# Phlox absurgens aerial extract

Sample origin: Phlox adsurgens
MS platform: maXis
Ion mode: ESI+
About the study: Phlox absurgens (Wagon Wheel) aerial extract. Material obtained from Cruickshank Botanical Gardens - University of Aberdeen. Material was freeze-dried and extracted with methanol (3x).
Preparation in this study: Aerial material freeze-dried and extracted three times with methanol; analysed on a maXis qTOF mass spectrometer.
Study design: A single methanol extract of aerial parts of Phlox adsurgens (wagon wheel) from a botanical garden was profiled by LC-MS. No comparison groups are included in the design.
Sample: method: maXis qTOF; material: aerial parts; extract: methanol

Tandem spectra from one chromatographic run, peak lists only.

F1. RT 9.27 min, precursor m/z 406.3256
Product m/z    abundance
132.9875       2.7
135.0029       12.2
184.8890       3.3
339.1566       4.3
360.3246       64.2
361.3282       9.6
406.3307       100.0

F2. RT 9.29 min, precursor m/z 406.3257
Product m/z    abundance
135.0030       19.0
184.8881       6.3
200.8620       4.5
252.8777       4.2
270.9775       2.7
339.1588       3.0
360.3243       65.8
361.3277       16.2
362.3337       3.2
406.3306       100.0

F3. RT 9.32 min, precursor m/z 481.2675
Product m/z    abundance
107.9664       15.6
128.9524       6.3
133.0859       5.7
140.0668       6.5
158.9638       16.7
184.8895       13.3
216.9235       26.3
218.9231       12.5
226.9524       23.5
407.2004       8.7
435.3664       8.6
448.2755       100.0
449.2765       30.2
450.2752       9.4
479.2090       7.4
479.2796       10.8
479.4425       9.3
481.2732       17.7

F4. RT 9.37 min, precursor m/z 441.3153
Product m/z    abundance
98.9181        1.8
107.9687       1.8
128.9542       2.7
132.9858       1.8
158.9642       9.6
184.8893       1.3
216.9234       2.6
226.9525       7.4
238.9098       4.1
243.9431       2.1
260.8885       1.8
306.8957       4.5
327.2282       1.6
357.1443       1.5
381.2965       1.4
437.2347       2.0
439.2942       2.4
441.3194       100.0

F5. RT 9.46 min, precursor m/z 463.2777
Product m/z    abundance
107.9661       7.0
120.9863       3.4
123.9408       2.5
128.9536       4.6
132.9869       3.8
135.0035       5.4
158.9632       10.0
177.0923       2.6
184.8879       4.1
216.9226       2.3
226.9523       10.3
243.9394       3.3
270.9784       6.3
374.2370       2.3
407.2193       2.6
417.2741       2.5
460.3425       2.5
463.2827       100.0

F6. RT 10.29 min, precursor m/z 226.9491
Product m/z    abundance
95.0594        57.8
96.0623        8.2
109.0738       4.4
116.9718       4.8
121.0747       9.8
143.9595       4.4
148.9636       5.1
158.9635       100.0
159.9675       6.9
207.1859       84.6
208.1890       15.9
225.1967       40.4

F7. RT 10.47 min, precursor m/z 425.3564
Product m/z    abundance
135.0020       1.4
158.9632       7.0
159.9672       1.3
162.9974       1.5
184.8894       2.0
185.8887       0.8
216.9227       3.5
218.9196       19.4
226.9508       12.2
227.9556       2.1
230.9839       0.8
270.9790       0.9
289.0664       0.8
291.0434       0.8
421.3271       4.3
422.3311       8.4
423.3300       2.6
425.3597       100.0

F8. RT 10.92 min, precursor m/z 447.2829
Product m/z    abundance
106.9500       4.7
107.9656       6.6
128.9532       5.3
158.9635       15.1
174.9371       6.5
175.9544       1.2
226.9507       27.9
242.9252       18.0
243.9411       10.7
244.9253       1.3
443.3342       2.5
444.3342       2.2
447.2868       100.0

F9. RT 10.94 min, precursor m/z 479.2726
Product m/z    abundance
107.9659       8.3
135.0026       51.1
149.0569       26.9
158.9632       33.4
206.1287       9.8
207.1350       19.8
216.9223       69.1
218.9191       21.6
226.9514       47.8
227.9518       7.8
270.9770       39.1
295.1300       100.0
296.1378       83.1
297.1411       16.7
423.2147       9.8
451.2816       25.0
477.2789       11.7
479.2766       85.2

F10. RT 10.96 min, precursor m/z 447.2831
Product m/z    abundance
106.9497       8.2
107.9656       15.5
128.9526       7.5
158.9639       18.2
174.9370       10.7
175.9538       4.0
226.9510       54.6
242.9255       29.5
243.9414       21.8
244.9239       4.0
264.9296       2.4
443.3343       5.5
444.3360       3.1
447.2864       100.0
